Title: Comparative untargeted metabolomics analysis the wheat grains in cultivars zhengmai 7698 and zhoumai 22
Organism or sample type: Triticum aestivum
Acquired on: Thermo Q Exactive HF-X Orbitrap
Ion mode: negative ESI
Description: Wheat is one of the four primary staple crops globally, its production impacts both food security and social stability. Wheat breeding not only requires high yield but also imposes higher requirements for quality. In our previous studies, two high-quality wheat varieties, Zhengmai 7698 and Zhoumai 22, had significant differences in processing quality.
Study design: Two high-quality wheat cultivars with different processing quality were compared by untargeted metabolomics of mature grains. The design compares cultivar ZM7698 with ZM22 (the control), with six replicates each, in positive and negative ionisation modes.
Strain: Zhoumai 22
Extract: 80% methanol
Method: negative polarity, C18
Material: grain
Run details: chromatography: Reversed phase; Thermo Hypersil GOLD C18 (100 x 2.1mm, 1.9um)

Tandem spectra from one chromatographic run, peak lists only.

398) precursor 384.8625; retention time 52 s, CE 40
Moderate [5-20%] at m/z 136.9107,195.0032,345.1387,355.6577.
Major [above 20% of base peak] at m/z 112.9851,216.1378,216.1642,301.0051.

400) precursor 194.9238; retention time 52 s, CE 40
Major [above 20% of base peak] at m/z 54.0384,92.9284,127.0011,130.9927,176.8965,187.1994,194.9254.

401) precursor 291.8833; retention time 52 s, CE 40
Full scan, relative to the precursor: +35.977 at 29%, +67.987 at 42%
Major [above 20% of base peak] at m/z 54.0071,152.1870,216.1581,216.2091.

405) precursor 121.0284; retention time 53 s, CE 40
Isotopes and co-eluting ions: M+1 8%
Minor [below 5%] at m/z 50.7307,70.3830.
Moderate [5-20%] at m/z 73.5835,88.1730.
Major [above 20% of base peak] at m/z 121.0284.

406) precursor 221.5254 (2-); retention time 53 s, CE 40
Moderate [5-20%] at m/z 59.6373,69.7669,86.4131,92.9951,104.6259,117.7625,118.9972,127.4782,155.8246,158.9232,174.9556,176.9352,190.9995,193.9291,202.9143,240.2534,300.9801,387.2035.
Major [above 20% of base peak] at m/z 174.9201,192.9280,206.0228,218.8432.

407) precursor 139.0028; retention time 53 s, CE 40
Major [above 20% of base peak] at m/z 57.5992,58.4550,74.1046,74.2035,75.6768,96.4086.

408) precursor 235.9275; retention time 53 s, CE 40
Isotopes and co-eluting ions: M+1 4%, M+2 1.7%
Major [above 20% of base peak] at m/z 52.7082,58.8370,63.2430,76.5612,85.2320,101.5219,103.9204,116.9284,217.5278,221.5417,221.5634.

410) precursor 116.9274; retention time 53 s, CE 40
Moderate [5-20%] at m/z 56.3724,61.2584,75.9244,81.4238,84.0848,90.7491.
Major [above 20% of base peak] at m/z 62.4023,116.9274.

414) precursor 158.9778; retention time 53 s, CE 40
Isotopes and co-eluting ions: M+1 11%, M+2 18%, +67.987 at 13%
Moderate [5-20%] at m/z 86.9927,114.9876,158.9795.
Major [above 20% of base peak] at m/z 102.9875,130.9826.

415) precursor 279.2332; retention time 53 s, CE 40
Moderate [5-20%] at m/z 66.5018,86.3290,86.3351,141.5247.
Major [above 20% of base peak] at m/z 62.3752,217.9710,279.2329.

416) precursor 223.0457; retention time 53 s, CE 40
Major [above 20% of base peak] at m/z 65.0162,92.9955,129.0195,177.0408,193.0153,194.9266,208.0403.

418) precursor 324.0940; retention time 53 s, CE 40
Major [above 20% of base peak] at m/z 77.7278,81.4135,84.6307,116.0345,135.2328,215.6081,215.6530,221.5366,221.5602,241.2829,296.5616,305.3021.

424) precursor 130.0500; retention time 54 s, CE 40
Major [above 20% of base peak] at m/z 77.7218,81.8862,102.0617,112.4489,113.2676.

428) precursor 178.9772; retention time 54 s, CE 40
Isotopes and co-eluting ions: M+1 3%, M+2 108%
Moderate [5-20%] at m/z 150.9531.
Major [above 20% of base peak] at m/z 90.9969,134.9870,178.9795.

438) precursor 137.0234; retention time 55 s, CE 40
Major [above 20% of base peak] at m/z 55.5797,59.4593,62.4112,62.4143,63.2708,69.3097,96.7650,109.2798.

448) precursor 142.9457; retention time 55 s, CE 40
Major [above 20% of base peak] at m/z 55.8091,58.2791,66.2365,79.0498,103.2647,104.1873.

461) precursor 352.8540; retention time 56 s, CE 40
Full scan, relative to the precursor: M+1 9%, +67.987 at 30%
Moderate [5-20%] at m/z 64.9741,76.0629,104.8808,125.9519,159.8228.
Major [above 20% of base peak] at m/z 102.9490,146.9391,190.9283,215.0059,215.0327,300.9934.

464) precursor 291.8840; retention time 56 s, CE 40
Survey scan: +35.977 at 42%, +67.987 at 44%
Moderate [5-20%] at m/z 56.7214,62.4065,134.6294,245.8747,263.8705.
Major [above 20% of base peak] at m/z 215.0592.

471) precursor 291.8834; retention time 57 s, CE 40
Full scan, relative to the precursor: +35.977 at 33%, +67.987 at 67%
Moderate [5-20%] at m/z 50.4736,60.6290,62.5223,88.3999,145.5823,192.4043,208.5314.
Major [above 20% of base peak] at m/z 62.3835,216.8946,263.8723.

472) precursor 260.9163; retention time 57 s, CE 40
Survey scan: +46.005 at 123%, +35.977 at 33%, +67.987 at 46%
Major [above 20% of base peak] at m/z 57.9455,90.9329,214.9282,232.9848.

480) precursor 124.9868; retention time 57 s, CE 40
Major [above 20% of base peak] at m/z 62.3617.

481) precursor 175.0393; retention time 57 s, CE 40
Major [above 20% of base peak] at m/z 118.9651,146.9602.

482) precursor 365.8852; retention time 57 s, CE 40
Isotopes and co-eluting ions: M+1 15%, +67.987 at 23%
Moderate [5-20%] at m/z 136.0511,159.0503.
Major [above 20% of base peak] at m/z 174.9572,216.1299,216.1567,235.9286,300.9990.

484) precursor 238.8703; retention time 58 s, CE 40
Moderate [5-20%] at m/z 160.8935.
Major [above 20% of base peak] at m/z 102.9566,210.8978,238.8694.

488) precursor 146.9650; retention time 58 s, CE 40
Major [above 20% of base peak] at m/z 68.4298,70.4789,71.5294,98.6109,143.0928.

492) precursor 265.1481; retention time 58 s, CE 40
Moderate [5-20%] at m/z 173.8444.
Major [above 20% of base peak] at m/z 96.9589,112.9856,152.8958,216.7463,219.8481,265.1478.

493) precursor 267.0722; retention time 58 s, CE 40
Moderate [5-20%] at m/z 55.9730,105.0866,114.1215,114.9523,142.9477,198.9383,220.8469.
Major [above 20% of base peak] at m/z 214.7478.

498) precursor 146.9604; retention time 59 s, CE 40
Major [above 20% of base peak] at m/z 58.8631,62.4036,113.4047.

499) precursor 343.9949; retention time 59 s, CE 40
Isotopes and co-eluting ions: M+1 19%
Moderate [5-20%] at m/z 193.0396.
Major [above 20% of base peak] at m/z 215.9690,215.9944,300.9839,343.9996.

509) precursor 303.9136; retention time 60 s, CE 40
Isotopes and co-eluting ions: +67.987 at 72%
Moderate [5-20%] at m/z 122.1060,124.0579,126.0783,144.0858,159.0486,191.9192,192.1599,265.2643,301.0240.
Major [above 20% of base peak] at m/z 216.7497,300.9852.
